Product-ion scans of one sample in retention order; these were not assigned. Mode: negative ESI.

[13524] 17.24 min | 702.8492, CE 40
Ion at 78.9589, int. 7 / Ion at 156.9461, int. 62 / Ion at 174.9567, int. 100 / Ion at 234.9675, int. 3 / Ion at 350.9196, int. 41

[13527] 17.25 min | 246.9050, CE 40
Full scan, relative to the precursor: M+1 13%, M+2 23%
Ion at 78.9589, int. 10 / Ion at 85.1001, int. 3 / Ion at 110.9127, int. 3 / Ion at 135.1702, int. 4 / Ion at 228.8758, int. 7 /
Ion at 237.0811, int. 3 / Ion at 238.2108, int. 3 / Ion at 246.9057, int. 100

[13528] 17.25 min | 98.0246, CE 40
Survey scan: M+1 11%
Ion at 52.8361, int. 2 / Ion at 70.0296, int. 6 / Ion at 77.6407, int. 2 / Ion at 95.7695, int. 2 / Ion at 98.0246, int. 100

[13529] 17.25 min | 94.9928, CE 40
Ion at 76.9700, int. 100 / Ion at 78.9590, int. 43 / Ion at 94.9903, int. 29

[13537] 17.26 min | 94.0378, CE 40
Ion at 61.0067, int. 1 / Ion at 66.0348, int. 10 / Ion at 71.0811, int. 1 / Ion at 74.0108, int. 2 / Ion at 75.9903, int. 4 /
Ion at 76.9699, int. 46 / Ion at 78.9590, int. 14 / Ion at 94.0379, int. 100

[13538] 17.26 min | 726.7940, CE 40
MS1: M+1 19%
Ion at 78.9588, int. 8 / Ion at 156.9461, int. 14 / Ion at 174.9561, int. 5 / Ion at 216.0134, int. 2 / Ion at 276.8896, int. 8 /
Ion at 278.8673, int. 18 / Ion at 303.2633, int. 2 / Ion at 338.8567, int. 13 / Ion at 356.8568, int. 38 / Ion at 374.8685, int. 100 /
Ion at 455.0955, int. 2 / Ion at 550.8316, int. 21 / Ion at 652.7357, int. 3

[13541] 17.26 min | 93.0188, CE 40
Ion at 65.0394, int. 21 / Ion at 73.0113, int. 37 / Ion at 74.9907, int. 100 / Ion at 76.9876, int. 52

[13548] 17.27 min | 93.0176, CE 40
Ion at 65.0396, int. 25 / Ion at 73.0116, int. 38 / Ion at 74.9907, int. 100 / Ion at 76.9876, int. 50

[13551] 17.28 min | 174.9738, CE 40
Ion at 78.9590, int. 44 / Ion at 156.9460, int. 100

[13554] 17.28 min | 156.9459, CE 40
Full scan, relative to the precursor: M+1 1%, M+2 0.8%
Ion at 78.9590, int. 100 / Ion at 156.9460, int. 92

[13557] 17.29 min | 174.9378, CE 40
Ion at 78.9590, int. 41 / Ion at 156.9460, int. 100

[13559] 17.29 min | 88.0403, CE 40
Ion at 78.9589, int. 52 / Ion at 80.9634, int. 44 / Ion at 88.0403, int. 100

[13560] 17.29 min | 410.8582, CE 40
Ion at 54.0798, int. 6 / Ion at 78.9589, int. 35 / Ion at 112.9789, int. 7 / Ion at 130.1346, int. 6 / Ion at 156.9459, int. 100 /
Ion at 174.9566, int. 96 / Ion at 288.9004, int. 7

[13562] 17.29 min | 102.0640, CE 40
Ion at 73.0294, int. 61 / Ion at 84.0453, int. 10 / Ion at 102.0638, int. 100

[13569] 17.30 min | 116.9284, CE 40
Ion at 60.7190, int. 3 / Ion at 72.0091, int. 3 / Ion at 74.0246, int. 3 / Ion at 100.9258, int. 100 / Ion at 111.3188, int. 3

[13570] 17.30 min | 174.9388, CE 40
Ion at 78.9590, int. 40 / Ion at 156.9460, int. 100

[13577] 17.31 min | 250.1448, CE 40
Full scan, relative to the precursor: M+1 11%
Ion at 78.9590, int. 21 / Ion at 178.0505, int. 11 / Ion at 179.0582, int. 4 / Ion at 205.1235, int. 2 / Ion at 205.8652, int. 2 /
Ion at 216.8505, int. 8 / Ion at 218.1185, int. 4 / Ion at 231.8742, int. 20 / Ion at 234.1126, int. 4 / Ion at 244.8565, int. 3 /
Ion at 250.1449, int. 100

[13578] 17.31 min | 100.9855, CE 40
Ion at 56.9954, int. 100 / Ion at 57.0343, int. 63 / Ion at 60.9929, int. 48

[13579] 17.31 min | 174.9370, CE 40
Ion at 78.9590, int. 42 / Ion at 156.9460, int. 100

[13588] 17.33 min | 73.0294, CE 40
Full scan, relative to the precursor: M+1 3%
Ion at 69.0470, int. 1 / Ion at 73.0295, int. 100

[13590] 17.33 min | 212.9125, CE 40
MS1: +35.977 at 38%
Ion at 78.9590, int. 100 / Ion at 94.9902, int. 3 / Ion at 212.9127, int. 23

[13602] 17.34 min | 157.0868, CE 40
Ion at 78.9590, int. 100

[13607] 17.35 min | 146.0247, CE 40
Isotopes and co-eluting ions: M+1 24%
Ion at 102.0560, int. 19 / Ion at 102.0625, int. 3 / Ion at 128.0354, int. 9 / Ion at 146.0247, int. 100

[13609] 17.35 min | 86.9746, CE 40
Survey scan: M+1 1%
Ion at 78.9590, int. 100

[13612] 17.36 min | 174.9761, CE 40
Ion at 78.9590, int. 42 / Ion at 156.9460, int. 100

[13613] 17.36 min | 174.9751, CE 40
Ion at 78.9589, int. 43 / Ion at 156.9460, int. 100

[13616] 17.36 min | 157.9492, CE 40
Ion at 78.9590, int. 100 / Ion at 79.9631, int. 7 / Ion at 80.9631, int. 8 / Ion at 157.9496, int. 76

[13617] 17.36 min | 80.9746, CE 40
Ion at 62.9639, int. 8 / Ion at 78.9590, int. 100 / Ion at 80.9745, int. 96

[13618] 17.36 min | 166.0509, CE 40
Ion at 68.9957, int. 37 / Ion at 74.9907, int. 1 / Ion at 79.9573, int. 49 / Ion at 80.9650, int. 2 / Ion at 121.0293, int. 1 /
Ion at 136.0526, int. 5 / Ion at 150.0094, int. 10 / Ion at 166.0539, int. 100

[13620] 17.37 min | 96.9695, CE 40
Ion at 78.9590, int. 100 / Ion at 96.9696, int. 18

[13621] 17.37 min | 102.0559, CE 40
Ion at 54.0286, int. 4 / Ion at 70.9568, int. 5 / Ion at 73.0294, int. 31 / Ion at 102.0559, int. 100

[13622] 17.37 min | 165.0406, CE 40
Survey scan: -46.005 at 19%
Ion at 74.9906, int. 8 / Ion at 79.9573, int. 8 / Ion at 91.0220, int. 4 / Ion at 93.0009, int. 4 / Ion at 121.0294, int. 16 /
Ion at 149.0094, int. 100 / Ion at 165.0411, int. 22

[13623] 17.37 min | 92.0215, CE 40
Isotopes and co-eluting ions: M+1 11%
Ion at 59.9668, int. 6 / Ion at 60.9664, int. 8 / Ion at 65.0142, int. 6 / Ion at 74.9907, int. 26 / Ion at 75.9902, int. 100 /
Ion at 76.9873, int. 3 / Ion at 92.0204, int. 16

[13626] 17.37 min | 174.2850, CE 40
Ion at 78.9589, int. 40 / Ion at 156.9458, int. 100

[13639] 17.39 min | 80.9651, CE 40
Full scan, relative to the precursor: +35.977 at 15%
Ion at 62.9638, int. 7 / Ion at 78.9590, int. 100 / Ion at 80.9653, int. 75

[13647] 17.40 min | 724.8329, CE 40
Ion at 66.9487, int. 2 / Ion at 78.9589, int. 10 / Ion at 156.9459, int. 78 / Ion at 174.9567, int. 100 / Ion at 175.7991, int. 3 /
Ion at 228.8871, int. 13 / Ion at 237.8652, int. 4 / Ion at 276.8938, int. 7 / Ion at 304.2888, int. 4 / Ion at 336.8689, int. 10 /
Ion at 350.9202, int. 13 / Ion at 354.8794, int. 7 / Ion at 372.8975, int. 45 / Ion at 486.2472, int. 4 / Ion at 548.8535, int. 5

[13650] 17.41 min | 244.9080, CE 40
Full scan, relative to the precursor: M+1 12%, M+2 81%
Ion at 78.9589, int. 5 / Ion at 196.8953, int. 4 / Ion at 244.9081, int. 100

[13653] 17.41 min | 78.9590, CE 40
Ion at 78.9188, int. 1 / Ion at 78.9590, int. 100

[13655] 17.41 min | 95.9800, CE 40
Ion at 77.9695, int. 100 / Ion at 78.9590, int. 84 / Ion at 93.0986, int. 3 / Ion at 95.9801, int. 40

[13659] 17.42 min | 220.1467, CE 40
Ion at 55.0363, int. 1 / Ion at 55.0387, int. 1 / Ion at 55.0440, int. 2 / Ion at 55.0466, int. 1 / Ion at 95.8992, int. 1 /
Ion at 137.0244, int. 1 / Ion at 148.0530, int. 6 / Ion at 205.1232, int. 29 / Ion at 220.1471, int. 100

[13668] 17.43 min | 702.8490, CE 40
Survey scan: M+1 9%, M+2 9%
Ion at 78.9592, int. 8 / Ion at 156.9460, int. 61 / Ion at 174.9564, int. 100 / Ion at 211.8780, int. 3 / Ion at 350.9203, int. 45 /
Ion at 365.2803, int. 3 / Ion at 526.4280, int. 3 / Ion at 648.4042, int. 3

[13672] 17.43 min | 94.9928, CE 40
Ion at 76.9699, int. 100 / Ion at 78.9589, int. 43 / Ion at 94.9907, int. 28

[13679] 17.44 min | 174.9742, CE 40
Ion at 78.9589, int. 42 / Ion at 156.9460, int. 100

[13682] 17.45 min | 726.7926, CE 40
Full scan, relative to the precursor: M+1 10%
Ion at 78.9591, int. 10 / Ion at 156.9459, int. 13 / Ion at 174.9572, int. 4 / Ion at 232.2653, int. 3 / Ion at 239.9300, int. 2 /
Ion at 276.8892, int. 9 / Ion at 278.8683, int. 23 / Ion at 320.8526, int. 2 / Ion at 338.8567, int. 20 / Ion at 356.8572, int. 39 /
Ion at 374.8687, int. 100 / Ion at 402.0818, int. 2 / Ion at 550.8306, int. 18

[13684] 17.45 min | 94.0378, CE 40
Ion at 66.0349, int. 9 / Ion at 74.0107, int. 3 / Ion at 75.9900, int. 4 / Ion at 76.9700, int. 42 / Ion at 78.9590, int. 17 /
Ion at 94.0376, int. 100

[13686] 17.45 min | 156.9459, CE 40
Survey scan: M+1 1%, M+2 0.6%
Ion at 78.9589, int. 100 / Ion at 156.9459, int. 88

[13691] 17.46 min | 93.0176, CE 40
Ion at 65.0398, int. 22 / Ion at 73.0115, int. 34 / Ion at 74.9907, int. 100 / Ion at 76.9875, int. 53

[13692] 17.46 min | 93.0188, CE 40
Ion at 65.0396, int. 22 / Ion at 73.0115, int. 38 / Ion at 74.9907, int. 100 / Ion at 76.9875, int. 58

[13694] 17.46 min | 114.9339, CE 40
Ion at 71.0501, int. 35 / Ion at 89.9222, int. 4 / Ion at 97.0293, int. 10 / Ion at 97.9311, int. 24 / Ion at 114.9339, int. 100

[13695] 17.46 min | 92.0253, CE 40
Ion at 57.9187, int. 2 / Ion at 59.9670, int. 5 / Ion at 60.9667, int. 6 / Ion at 65.0143, int. 7 / Ion at 73.0113, int. 2 /
Ion at 74.9906, int. 26 / Ion at 75.9620, int. 2 / Ion at 75.9901, int. 100 / Ion at 75.9942, int. 14 / Ion at 92.0258, int. 10

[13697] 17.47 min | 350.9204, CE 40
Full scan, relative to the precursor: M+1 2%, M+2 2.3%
Ion at 78.9589, int. 18 / Ion at 156.9460, int. 73 / Ion at 174.9566, int. 100

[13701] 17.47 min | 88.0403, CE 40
Ion at 78.9589, int. 42 / Ion at 80.9633, int. 52 / Ion at 88.0403, int. 100

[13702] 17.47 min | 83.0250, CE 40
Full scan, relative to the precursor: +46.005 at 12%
Ion at 55.0188, int. 13 / Ion at 83.0250, int. 100

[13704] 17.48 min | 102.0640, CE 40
Ion at 73.0294, int. 52 / Ion at 84.0455, int. 13 / Ion at 102.0638, int. 100

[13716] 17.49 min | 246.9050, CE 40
Ion at 78.9587, int. 8 / Ion at 80.1112, int. 3 / Ion at 83.0652, int. 3 / Ion at 228.8756, int. 4 / Ion at 246.9058, int. 100

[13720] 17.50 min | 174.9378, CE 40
Ion at 78.9589, int. 43 / Ion at 156.9460, int. 100

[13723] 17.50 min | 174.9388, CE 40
Ion at 78.9589, int. 41 / Ion at 156.9459, int. 100

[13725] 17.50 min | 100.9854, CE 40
Ion at 56.9955, int. 84 / Ion at 57.0342, int. 100 / Ion at 58.9366, int. 33

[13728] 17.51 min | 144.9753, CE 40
Ion at 83.0500, int. 53 / Ion at 100.9256, int. 25 / Ion at 101.0609, int. 100 / Ion at 118.0405, int. 24

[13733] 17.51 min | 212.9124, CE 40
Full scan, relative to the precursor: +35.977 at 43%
Ion at 78.9589, int. 100 / Ion at 212.9124, int. 23

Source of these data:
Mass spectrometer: Thermo Q Exactive HF-X Orbitrap
Sample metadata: run type: pooled QC; method: data-dependent MS/MS, negative mode; material: Brain; chromatography: HILIC; SeQuant ZIC- pHILIC (150 x 2.1mm,5um)
Dataset: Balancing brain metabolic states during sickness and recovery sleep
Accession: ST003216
